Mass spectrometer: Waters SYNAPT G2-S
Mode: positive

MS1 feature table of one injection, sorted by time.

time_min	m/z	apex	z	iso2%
6.05	272.878	1.4e2	-	-
6.05	170.973	3.7e2	-	-
6.05	177.122	2.8e2	-	-
6.05	142.956	1.8e2	-	-
6.05	158.957	1.7e2	-	-
6.05	97.984	1.6e2	-	-
6.05	219.894	1.4e2	-	-
6.09	137.958	5.2e2	-	-
6.09	284.295	4.8e2	-	-
6.09	197.125	2.8e2	-	-
6.09	181.103	2.2e2	-	-
6.09	172.974	2.1e2	-	-
6.11	136.925	3.5e2	-	-
6.11	103.949	3.1e2	-	-
6.11	138.966	1.9e2	-	-
6.11	144.985	1.5e2	-	-
6.11	140.996	1.1e2	-	-
6.12	213.109	2.9e2	-	-
6.12	92.959	2.2e2	-	-
6.12	209.976	1.9e2	-	-
6.13	230.887	5.1e2	-	-
6.13	141.977	3.1e2	-	-
6.13	140.061	2.7e2	-	-
6.13	201.882	2.1e2	-	-
6.13	130.058	2.0e2	-	-
6.13	392.820	1.1e2	-	-
6.14	130.960	4.7e2	-	-
6.14	115.959	2.0e2	-	-
6.16	183.107	4.1e2	-	-
6.16	174.144	3.9e2	-	-
6.17	145.029	2.5e2	-	-
6.17	139.958	1.4e2	-	-
6.18	365.159	4.3e2	-	-
6.18	372.262	2.9e2	-	-
6.18	99.961	2.4e2	-	-
6.18	116.970	2.0e2	-	-
6.18	90.969	1.3e2	-	-
6.18	133.920	8.2e1	-	-
6.19	201.105	3.4e2	-	-
6.19	199.175	2.9e2	-	-
